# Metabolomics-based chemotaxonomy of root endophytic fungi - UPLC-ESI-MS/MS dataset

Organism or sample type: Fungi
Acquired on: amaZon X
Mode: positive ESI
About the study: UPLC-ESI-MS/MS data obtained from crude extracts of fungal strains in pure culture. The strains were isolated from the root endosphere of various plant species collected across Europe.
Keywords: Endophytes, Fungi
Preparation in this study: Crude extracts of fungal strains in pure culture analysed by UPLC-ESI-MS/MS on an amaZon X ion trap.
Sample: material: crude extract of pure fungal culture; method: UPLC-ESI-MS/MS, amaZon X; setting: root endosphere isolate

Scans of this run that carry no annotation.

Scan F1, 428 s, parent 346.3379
329.1000   1000, 202.0603   833, 203.0328   525, 330.0949   216, 185.0480   163, 156.0625   160, 158.0976   154, 184.0769   97, 328.1958   95, 329.8182   87, 204.0176   74, 328.3778   55, 310.1027   52, 311.1328   27, 338.0845   23, 287.1411   23, 286.9655   21, 219.0503   19, 245.0389   19, 141.0769   18, 156.9998   17, 301.0648   17

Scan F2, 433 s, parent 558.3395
515.0664   1000, 470.0863   493, 496.0977   354, 516.0869   341, 471.1190   255, 541.0757   171, 519.7706   153, 514.0473   99, 516.9006   97, 534.7679   89, 517.2804   71, 520.6138   71, 540.0242   71, 519.1809   69, 454.1250   65, 522.9214   64, 518.0310   61, 524.0490   59, 518.3997   58, 528.2708   58, 513.1671   56, 497.0891   55

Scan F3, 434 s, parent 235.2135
219.9776   1000, 207.0220   774, 189.0672   425, 217.0435   421, 191.0824   316, 193.1094   274, 163.0625   181, 158.0997   127, 178.9670   117, 149.0570   114, 134.0528   108, 175.9978   92, 139.0562   89, 133.0980   88, 202.9134   73, 173.1013   71, 190.8364   69, 203.0551   59, 151.0533   54, 176.9326   52, 131.0619   39, 137.0221   29

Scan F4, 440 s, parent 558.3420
195.9583   1000, 459.1352   859, 541.2126   818, 539.2797   472, 442.1009   451, 401.1438   342, 443.0544   304, 262.1133   295, 428.1265   284, 315.0326   243, 443.2748   225, 282.9455   218, 280.2054   212, 301.1412   211, 336.1636   202, 383.2628   196, 411.1891   194, 277.2413   186, 458.7096   175, 527.5275   162, 510.2963   159, 384.0303   156

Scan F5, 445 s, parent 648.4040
391.9178   1000, 392.9121   328, 334.9532   219, 364.9794   203, 520.0161   150, 362.9507   59, 488.9585   52, 311.9228   51, 520.9701   49, 310.9272   48, 361.9668   45, 333.9852   43, 332.9341   42, 360.9221   40, 283.9938   37, 365.9189   34, 394.0154   32, 469.1248   32, 304.9409   29, 461.0881   28, 390.9789   27, 550.5844   24

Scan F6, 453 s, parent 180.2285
152.9314   1000, 123.1123   734, 147.9906   416, 119.8677   376, 148.8343   285, 149.0362   271, 149.9275   251, 165.9636   209, 139.1153   178, 136.9593   136, 166.1159   64

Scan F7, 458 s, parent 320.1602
290.1024   1000, 161.9552   203, 190.0190   111, 291.1587   76, 272.0687   35, 137.1504   26, 302.1241   25, 289.0410   22, 273.0750   21, 255.2482   20, 160.9030   19, 150.1224   16, 301.0557   16, 175.1155   15, 173.0531   14, 263.1751   14, 168.0217   14, 233.1159   13, 303.2161   13, 300.1539   12, 163.0909   12, 227.0530   12

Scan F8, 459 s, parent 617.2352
320.1181   1000, 598.2047   271, 351.1420   216, 321.0921   132, 599.1288   124, 290.1083   49, 491.0221   49, 600.2125   48, 352.2269   37, 350.1772   34, 585.0237   31, 488.1264   27, 554.0312   27, 332.9842   26, 601.1674   26, 488.9666   25, 513.1635   25, 319.1567   22, 369.1472   22, 420.4934   21, 511.1524   21, 497.9908   20

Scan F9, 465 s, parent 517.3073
499.2350   1000, 498.2191   419, 295.1293   364, 271.1027   330, 359.1339   324, 393.1608   299, 357.1154   260, 249.0916   245, 375.1158   224, 401.1691   219, 501.0757   205, 447.1388   200, 277.1192   185, 321.1360   178, 481.2789   172, 419.2249   170, 331.1381   169, 225.0712   168, 235.0821   165, 429.1724   155, 437.2719   149, 293.1089   144

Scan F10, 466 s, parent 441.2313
423.2499   1000, 421.2235   399, 405.2992   231, 424.3018   227, 422.2211   184, 393.2557   123, 265.1216   122, 406.1665   99, 395.2035   81, 281.1129   75, 268.1810   75, 404.2527   73, 375.2483   72, 283.1906   66, 325.2251   66, 387.3429   63, 243.1335   58, 197.0464   58, 371.1616   58, 291.3004   57, 267.1311   54, 311.1057   54

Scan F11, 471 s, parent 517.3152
499.2385   1000, 498.1731   480, 500.2237   338, 359.1018   294, 501.2158   222, 295.1004   219, 481.2118   202, 419.2516   183, 393.1479   164, 225.1557   152, 388.1716   150, 482.2681   143, 457.1712   140, 483.1006   131, 473.2791   129, 389.1989   126, 309.0855   126, 267.0556   122, 447.1869   120, 480.0832   114, 470.1132   114, 416.9449   113

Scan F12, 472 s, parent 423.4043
405.2288   1000, 243.0982   565, 406.2236   374, 283.1180   241, 325.1636   228, 404.2549   192, 173.0653   164, 387.1906   162, 244.0682   152, 225.1061   152, 265.0991   148, 367.2131   133, 267.1221   126, 293.0703   116, 321.0844   113, 326.2157   112, 241.1216   105, 281.1386   100, 297.1675   100, 317.2322   100, 307.1140   94, 403.2454   91

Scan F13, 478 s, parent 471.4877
453.2127   1000, 454.2376   297, 435.2207   271, 401.1876   163, 355.2161   118, 436.1568   87, 455.3054   85, 383.0953   79, 425.2270   77, 347.1989   68, 275.1588   67, 269.0948   62, 329.1537   61, 341.1426   59, 323.1888   57, 251.0478   54, 369.1014   54, 417.2280   51, 413.1912   51, 267.0886   48, 299.1882   46, 292.9932   45

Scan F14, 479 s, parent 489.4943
471.2816   1000, 453.2036   268, 472.2115   222, 435.2105   199, 419.1398   115, 455.3139   99, 473.2204   89, 269.2183   84, 454.3070   81, 383.1291   78, 295.1375   66, 413.2021   58, 437.3999   57, 287.1094   56, 311.1418   55, 199.1213   51, 470.3775   50, 367.1059   48, 347.2437   48, 251.0261   45, 159.0197   45, 433.0779   45

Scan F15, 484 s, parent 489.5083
377.1301   1000, 359.1469   911, 471.2164   829, 265.0777   357, 247.0428   317, 453.2286   292, 470.2426   228, 472.2460   226, 360.1240   215, 445.1327   195, 378.1089   162, 469.1734   128, 473.1514   115, 419.2135   109, 420.2115   99, 454.2174   96, 333.1536   66, 452.2317   64, 248.0456   60, 357.1072   58, 379.1876   58, 446.1948   56

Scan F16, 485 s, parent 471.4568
453.2367   1000, 454.2190   351, 435.2180   270, 452.2538   216, 455.2258   156, 436.2655   113, 347.1432   88, 363.2209   82, 401.1158   80, 325.1310   79, 417.2365   75, 437.2015   71, 355.1956   70, 327.0797   66, 251.1536   66, 271.0981   57, 299.1772   56, 290.1233   55, 295.1083   55, 426.2689   55, 291.1272   54, 373.0495   49

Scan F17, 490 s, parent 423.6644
243.0950   1000, 405.2278   238, 137.1493   191, 244.1038   142, 241.1228   135, 181.1470   104, 179.1443   97, 406.2738   91, 355.1135   87, 225.0553   70, 197.1541   69, 404.2109   61, 407.2740   53, 163.1887   52, 377.2157   40, 215.0876   38, 395.3357   38, 265.1543   36, 339.0194   35, 275.1598   33, 175.0708   32, 227.0867   32

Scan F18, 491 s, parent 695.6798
509.1908   1000, 635.2994   260, 651.2399   254, 510.1555   247, 677.1269   200, 676.2736   181, 678.2797   176, 636.1993   115, 412.2315   113, 677.3461   99, 395.1078   93, 667.3310   81, 650.2764   75, 366.2237   75, 679.2354   74, 661.1502   72, 632.1216   64, 494.1831   59, 397.0967   58, 637.2746   58, 536.2148   56, 677.7818   55

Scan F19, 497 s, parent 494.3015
478.9791   1000, 451.0518   270, 479.9820   251, 452.0805   112, 435.0472   101, 480.9841   66, 466.0037   61, 292.9460   44, 477.0782   44, 464.9773   43, 476.0356   33, 464.0976   32, 478.1357   30, 436.0531   28, 450.0148   26, 448.0117   20, 475.1933   19, 477.2643   17, 387.1623   15, 436.9912   14, 291.9615   13, 423.0640   12

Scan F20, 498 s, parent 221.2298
165.0808   1000, 121.0703   799, 122.1356   790, 191.9906   748, 185.1247   713, 202.9371   575, 156.9904   203, 193.0216   145, 162.0507   122, 105.0518   97, 203.2276   93

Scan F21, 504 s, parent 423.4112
295.1227   1000, 351.0811   616, 369.0819   436, 223.1269   326, 405.2748   262, 243.0584   150, 317.1156   120, 404.1177   106, 277.0458   91, 408.2099   81, 251.1031   79, 236.0222   78, 353.2252   78, 335.1233   76, 312.0115   73, 407.3116   66, 281.1087   66, 217.0217   65, 365.3032   65, 352.1090   62, 169.0218   58, 403.1623   58

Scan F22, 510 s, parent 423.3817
405.2428   1000, 243.0960   430, 403.2724   328, 404.2311   290, 281.0781   271, 387.2163   243, 335.1264   243, 406.2085   235, 351.1799   187, 369.1160   186, 295.1716   149, 265.0406   126, 267.1487   113, 353.1654   109, 268.0429   107, 378.1221   103, 283.1000   96, 293.1387   96, 407.2938   95, 241.1463   95, 285.1070   94, 227.0812   91

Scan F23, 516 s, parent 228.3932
182.9846   1000, 209.0952   237, 171.0306   212, 187.0244   158, 157.1745   139, 216.7721   129, 180.0841   120, 202.1153   102, 199.9596   99, 186.0213   76, 141.0215   73, 128.9272   47, 211.2386   40, 199.0512   38, 131.0832   33, 167.1133   30, 192.2389   25, 173.8297   17, 139.9555   15

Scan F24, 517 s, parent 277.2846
259.1758   1000, 241.1465   656, 217.1502   594, 257.1420   482, 161.1083   472, 147.1025   424, 133.1056   380, 165.1179   380, 175.1047   365, 159.0478   349, 173.1057   314, 207.1112   304, 121.0661   300, 193.0569   296, 135.1034   263, 139.1386   261, 189.1600   254, 163.1291   252, 171.0821   249, 119.1238   241, 231.1305   237, 149.0844   229

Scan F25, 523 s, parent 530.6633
512.3362   1000, 513.3135   336, 494.3422   322, 496.3259   209, 372.2284   185, 495.3318   121, 236.1489   106, 412.2729   56, 497.3176   45, 514.2767   45, 476.4274   42, 358.2645   40, 373.1788   40, 477.3246   38, 390.2520   38, 511.1739   33, 511.3580   27, 469.2661   25, 359.2437   20, 384.1874   20, 361.2661   17, 475.2555   15

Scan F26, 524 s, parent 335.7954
317.1679   1000, 207.0681   759, 319.1503   392, 318.2383   269, 289.1472   209, 278.2407   154, 316.0347   149, 290.0626   140, 208.1113   108, 317.9565   104, 203.0607   93, 316.2343   85, 205.1633   80, 215.2094   74, 204.8866   66, 167.0836   61, 294.0843   55, 171.9593   54, 280.1152   53, 241.0714   50, 249.2722   44, 271.1030   42

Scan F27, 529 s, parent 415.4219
119.0964   1000, 295.0582   241, 397.1909   160, 133.0698   139, 120.0683   127, 277.0460   115, 279.0779   100, 246.9741   54, 150.9757   48, 117.0545   41, 127.0509   39, 296.0121   33, 398.1190   28, 115.1038   27, 217.1585   24, 398.3083   20, 385.0531   18, 186.1207   18, 259.0947   17, 349.9602   16, 144.8996   15, 228.8780   14

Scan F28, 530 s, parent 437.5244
303.0727   1000, 418.3236   190, 259.0472   176, 419.2602   166, 304.1095   95, 421.1711   90, 283.1015   89, 128.0843   71, 375.1356   64, 403.2090   63, 364.8968   62, 279.0435   61, 362.1335   58, 340.0844   58, 393.0985   56, 225.1241   55, 170.9894   52, 429.1781   51, 291.1109   51, 396.8838   49, 198.9722   46, 211.1985   45

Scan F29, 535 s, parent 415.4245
119.1026   1000, 295.0067   285, 397.1552   223, 133.0181   172, 398.1570   86, 277.0082   79, 120.1021   65, 127.0726   57, 117.0865   55, 247.0524   50, 395.4107   47, 279.1292   46, 151.0229   34, 369.1795   34, 280.1746   30, 216.9760   30, 258.9368   29, 300.2666   29, 379.3154   26, 329.2342   23, 175.1223   22, 298.1160   20

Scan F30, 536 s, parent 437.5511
303.0251   1000, 419.2790   923, 421.2450   460, 420.2592   379, 267.1274   315, 418.2450   258, 403.2050   243, 401.2454   237, 253.1854   233, 377.0825   220, 396.8834   220, 393.2470   218, 418.9845   209, 391.1484   195, 268.1621   189, 391.3839   178, 265.1041   168, 383.2706   166, 189.0960   159, 284.2056   157, 304.0711   156, 282.9868   156

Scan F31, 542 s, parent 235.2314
217.0665   1000, 189.0779   905, 191.0819   511, 192.9642   397, 173.0397   351, 159.1074   238, 149.0099   177, 131.1078   174, 206.9391   150, 176.0390   138, 163.0644   128, 174.9790   91, 121.0559   71, 191.9340   64, 205.9903   55, 161.0914   48, 220.0497   46, 192.0922   45, 135.1186   43, 203.0533   38, 139.1782   36, 149.1401   34

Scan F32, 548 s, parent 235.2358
189.0785   1000, 217.0104   686, 191.0302   676, 173.1074   388, 159.0305   350, 163.0711   226, 191.1675   225, 193.0208   222, 131.1730   212, 135.0983   135, 206.0531   128, 217.1952   109, 176.0000   103, 174.0341   85, 176.1637   80, 151.1002   74, 174.9906   70, 207.0844   57, 192.1147   46, 120.9877   44, 165.0413   42, 161.0218   36

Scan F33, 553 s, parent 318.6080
300.2733   1000, 282.2723   623, 301.1942   152, 283.2754   112, 265.1723   60, 264.3324   58, 270.2147   42, 266.2471   29, 135.1067   19, 136.9626   18, 252.2597   15, 149.0991   14, 289.9657   14, 211.2057   13, 151.0218   12, 235.1780   10

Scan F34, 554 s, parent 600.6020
367.1439   1000, 447.0977   949, 582.1757   673, 477.0790   518, 349.1036   487, 418.0649   328, 583.1366   327, 448.0621   269, 366.1171   222, 446.0707   207, 476.0744   178, 489.0595   156, 584.2327   122, 365.1218   116, 331.0698   114, 461.1420   112, 350.0690   110, 418.9951   109, 460.1687   105, 572.2371   99, 478.1028   92, 347.0682   78

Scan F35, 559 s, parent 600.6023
367.1093   1000, 582.1666   799, 418.0740   638, 447.0776   591, 470.0933   500, 581.1765   372, 477.0876   370, 349.1406   316, 365.1421   315, 366.1212   292, 583.1571   264, 461.1003   221, 499.1425   215, 471.1069   198, 476.0712   192, 448.0795   176, 584.1964   167, 489.1057   143, 500.0834   141, 446.1217   137, 368.1115   124, 419.0443   118

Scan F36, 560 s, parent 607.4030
588.2062   1000, 371.1024   941, 589.2423   928, 372.1200   815, 373.1447   799, 277.1212   342, 394.3664   291, 590.2492   254, 576.2568   245, 430.7981   232, 294.2074   217, 590.5064   214, 312.2969   207, 591.2777   202, 393.0788   201, 570.3901   197, 573.3438   192, 296.1594   191, 391.3665   190, 482.1389   163, 353.0860   158, 437.2894   152

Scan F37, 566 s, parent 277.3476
241.1740   1000, 259.1492   986, 207.0755   626, 217.1505   526, 231.1540   282, 135.1367   238, 193.1073   225, 189.0807   208, 149.1198   193, 121.1258   180, 161.1196   175, 147.1020   164, 175.1077   159, 123.0902   157, 221.1074   156, 260.1866   147, 171.0797   141, 163.1378   131, 195.0786   119, 179.0666   110, 242.1897   104, 133.1412   103

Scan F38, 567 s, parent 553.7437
535.4138   1000, 517.4265   971, 518.3582   567, 536.3914   385, 499.4065   278, 399.3850   255, 277.1730   237, 421.3168   197, 440.3372   167, 425.2997   141, 318.0353   130, 318.2460   120, 349.2239   117, 401.3423   115, 201.0263   115, 235.1017   112, 391.3153   108, 439.3369   103, 451.4438   100, 537.2878   98, 536.0402   97, 353.3066   94

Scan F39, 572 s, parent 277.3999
259.1705   1000, 241.1509   942, 207.1046   671, 217.1815   503, 149.0924   377, 221.0724   323, 231.1987   316, 171.0885   273, 135.1145   255, 161.1316   252, 147.1416   248, 163.0992   240, 175.1177   236, 121.0947   223, 189.1218   178, 133.1211   160, 177.1349   132, 242.1482   131, 193.1251   131, 179.1064   127, 195.1090   122, 213.1411   113

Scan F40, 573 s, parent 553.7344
535.3240   1000, 536.1770   951, 534.2415   457, 484.3365   352, 517.3596   339, 319.2919   327, 537.1490   263, 485.3491   260, 544.2229   241, 442.2330   220, 522.0852   219, 426.9766   186, 301.0933   186, 467.1643   180, 427.9432   174, 542.7832   162, 518.2594   159, 506.1241   155, 321.1487   153, 523.2493   152, 448.1918   130, 277.0700   127

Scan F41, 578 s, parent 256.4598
237.0809   1000, 163.1168   543, 237.2434   482, 219.1056   274, 239.0268   269, 185.0637   238, 212.9593   233, 149.0878   219, 129.1097   217, 238.1198   214, 136.9595   192, 181.0530   185, 171.0274   160, 139.1467   149, 157.1310   148, 177.9903   123, 195.1149   120, 221.2095   110, 143.1532   72, 238.2718   70, 135.0207   54, 183.0529   37

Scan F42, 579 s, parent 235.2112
189.0897   1000, 191.0748   733, 217.0057   724, 159.0415   427, 173.1140   388, 193.0536   354, 163.0593   176, 135.0311   167, 131.0852   165, 149.0723   124, 176.0255   123, 175.0928   109, 191.9917   104, 207.0536   78, 192.1689   74, 208.0842   73, 219.9800   71, 160.0470   57, 164.0218   48, 157.9579   47, 161.0578   46, 205.1466   42

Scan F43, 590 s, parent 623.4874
423.1898   1000, 569.1693   802, 369.1393   524, 551.1246   505, 495.2336   497, 477.2042   363, 441.1570   199, 496.1253   197, 552.1705   188, 424.1594   174, 551.2751   165, 570.1377   115, 571.1854   62, 478.2155   60, 523.1809   45, 604.2758   41, 479.2565   39, 507.3649   36, 370.2879   35, 523.9909   35, 353.1155   34, 295.1375   30

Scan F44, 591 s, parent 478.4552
337.2646   1000, 338.2519   227, 461.2205   104, 460.2140   97, 459.1178   67, 459.3766   29, 462.3185   26, 441.2630   25, 448.3274   23, 384.3305   21, 443.2692   16, 437.3352   16, 223.8658   15, 450.1256   14, 192.1285   14, 377.1160   13, 389.2406   13, 468.7424   13, 352.1159   13, 263.1970   13, 322.2265   13, 318.1345   12

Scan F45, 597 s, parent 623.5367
423.1711   1000, 551.2174   819, 569.1476   729, 523.1127   489, 604.2939   457, 477.2243   430, 495.2510   394, 605.3527   357, 522.0798   332, 570.2378   255, 369.1403   249, 606.2220   226, 424.1245   154, 607.3512   150, 552.2405   143, 592.1531   139, 351.0085   130, 441.2060   123, 524.0937   123, 589.2962   122, 496.2861   106, 320.2395   99

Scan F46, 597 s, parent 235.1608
217.0320   1000, 189.0380   992, 191.0161   698, 173.1172   396, 193.0389   192, 176.0527   185, 163.0951   160, 177.0031   143, 131.0115   130, 165.0365   129, 192.0427   128, 220.0676   123, 215.1256   97, 207.1078   88, 159.0080   57, 147.9907   54, 178.1154   44, 159.1983   42, 161.0706   39, 174.8658   38, 214.7740   37, 134.9687   34

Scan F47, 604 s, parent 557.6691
521.4187   1000, 539.4248   818, 540.4424   365, 522.4329   364, 279.2376   262, 403.3737   187, 503.4287   144, 401.3439   141, 409.3464   138, 473.4029   126, 429.3831   97, 445.3181   86, 423.3520   82, 293.2010   80, 523.4532   74, 415.3535   66, 487.3969   64, 305.2439   63, 437.3567   61, 451.3880   61, 391.2735   59, 321.2842   58

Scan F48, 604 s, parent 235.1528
189.0835   1000, 217.0037   708, 191.0292   639, 173.0566   490, 163.1012   439, 165.1021   269, 175.0124   262, 192.9936   247, 192.0737   190, 131.1653   183, 132.9379   165, 159.0117   150, 185.9592   149, 205.1394   145, 158.1122   132, 160.0987   124, 135.0490   122, 141.1213   113, 185.0995   108, 176.0493   102, 157.0353   97, 129.0037   78

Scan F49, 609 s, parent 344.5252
120.1244   1000, 300.3098   906, 102.0642   584, 301.2547   180, 282.2424   63, 298.3232   43, 103.1013   38, 291.1602   21, 283.3182   20, 121.1445   17, 118.0257   12, 216.1358   12

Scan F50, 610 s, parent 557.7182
353.1913   1000, 540.3296   937, 539.3965   865, 521.4501   757, 538.4492   582, 541.3645   257, 327.1092   238, 522.3676   200, 460.2603   165, 473.2010   162, 350.2845   155, 425.3665   153, 383.2397   150, 416.2202   137, 302.1034   128, 429.4301   128, 331.1804   127, 539.9619   123, 497.1176   123, 229.0998   122, 471.2198   119, 421.2415   119

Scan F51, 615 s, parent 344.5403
300.3253   1000, 120.1190   672, 102.1020   336, 334.1157   67, 268.2286   64, 301.1472   54, 203.0529   51, 162.9593   49, 284.3340   44, 244.9947   43, 285.2256   37, 327.3074   37, 325.0706   36, 298.3053   34, 274.9905   27, 240.2406   26, 281.2719   25, 327.0846   25, 313.3656   21, 301.3177   20, 225.9905   19, 163.9871   17

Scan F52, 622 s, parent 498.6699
480.3823   1000, 481.3950   317, 236.0960   124, 482.3886   64, 237.1393   14

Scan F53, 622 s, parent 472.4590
216.1281   1000, 454.3975   655, 198.1443   182, 217.1514   158, 455.3076   147, 300.2526   122, 436.0731   81, 455.0235   78, 436.4112   73, 321.0562   56, 453.1881   52, 199.0111   51, 301.2412   51, 237.9807   48, 456.2889   41, 185.9281   39, 168.1951   35, 437.3912   35, 417.1026   34, 303.3038   33, 331.1470   33, 238.9391   27

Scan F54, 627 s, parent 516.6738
484.3832   1000, 485.3788   270, 498.3763   239, 326.3610   203, 260.1788   166, 282.3302   135, 228.1306   131, 466.4256   129, 187.1012   111, 300.3177   83, 310.2538   79, 344.1992   78, 327.3233   47, 467.3737   44, 440.3083   40, 441.3464   39, 499.3289   37, 308.3343   34, 486.4072   33, 173.0896   31, 265.1207   31, 261.1400   31

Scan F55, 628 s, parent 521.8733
433.2758   1000, 184.0436   887, 504.3016   723, 507.0132   618, 434.2832   283, 417.2832   257, 508.0722   191, 505.2356   141, 463.0508   63, 185.0672   54, 461.2011   51, 462.2225   50, 492.1028   45, 505.4611   42, 418.3534   36, 478.9423   30, 300.1562   27, 318.3033   26, 508.9862   26, 450.3032   22, 435.2976   18, 510.9283   16

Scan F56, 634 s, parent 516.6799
484.3715   1000, 498.4178   447, 260.1330   308, 485.3983   270, 326.3207   258, 344.3295   155, 228.1189   150, 500.2810   150, 310.2366   127, 499.2714   126, 497.2867   97, 187.0395   94, 300.3605   91, 466.4417   79, 486.5055   66, 265.1857   56, 467.4278   55, 261.1042   55, 282.2761   55, 448.1843   47, 482.3363   47, 327.1937   46

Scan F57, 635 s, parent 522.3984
504.3366   1000, 507.0191   947, 184.0608   577, 502.3001   464, 433.2770   354, 508.0373   306, 505.3653   245, 450.1812   167, 484.2658   143, 417.2693   118, 434.2443   86, 503.2579   82, 396.1841   76, 464.1464   65, 422.2532   64, 449.1928   59, 479.1192   51, 410.2631   49, 432.2403   48, 451.2119   48, 509.0347   46, 328.0497   43

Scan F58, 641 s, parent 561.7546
525.4525   1000, 543.4627   861, 431.3548   458, 445.4422   433, 433.3851   414, 544.4724   395, 526.4479   370, 449.4195   324, 419.3980   319, 435.3541   279, 399.3242   260, 417.3426   189, 319.2607   178, 432.3853   158, 413.3366   155, 405.4448   147, 450.2926   146, 305.2209   139, 463.4652   137, 527.4152   130, 287.2234   127, 427.3664   123

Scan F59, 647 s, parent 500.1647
480.3819   1000, 244.1572   457, 481.3654   335, 482.3663   239, 226.1566   142, 454.3577   131, 236.1311   99, 483.3848   70, 245.1823   54, 455.3412   44, 300.2467   27, 464.3349   25, 465.3186   20, 198.0739   18, 283.2535   15, 242.1219   13, 227.0973   13, 282.2398   12, 468.3545   11, 224.2370   10

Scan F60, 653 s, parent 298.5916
279.2293   1000, 279.9923   565, 180.0275   279, 268.2407   261, 261.2003   183, 280.2896   148, 209.1783   102, 258.0216   79, 143.0219   65, 165.0524   39, 151.1744   15

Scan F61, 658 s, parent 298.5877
183.1551   1000, 279.2222   896, 280.0953   211, 184.1142   82, 180.0549   68, 261.1741   55, 251.1795   52, 243.2097   31, 280.7106   30, 141.0997   23, 262.1912   17, 125.1449   16, 185.1301   15, 244.2010   14, 137.0467   12, 252.1840   12, 281.0605   11, 107.0182   11, 223.1841   10

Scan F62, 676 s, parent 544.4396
377.2894   1000, 378.3059   234, 393.2879   208, 411.2757   168, 175.1010   142, 394.3244   68, 269.2212   59, 195.1017   33, 173.0887   33, 227.1474   32, 176.1189   31, 510.2947   31, 215.0311   29, 209.1019   28, 412.2888   26, 171.1048   26, 379.1909   26, 216.1584   22, 199.0945   22, 375.2659   21, 526.2719   21, 267.1483   20

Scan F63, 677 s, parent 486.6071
230.1469   1000, 468.3788   189, 198.1102   182, 231.0910   91, 300.2828   60, 469.4281   47, 450.4448   39, 470.4187   30, 231.2610   24, 352.8033   19, 283.2388   18, 450.2097   16, 214.1105   16, 318.2750   14, 265.2094   13, 364.0245   13, 337.2407   12, 452.0538   11
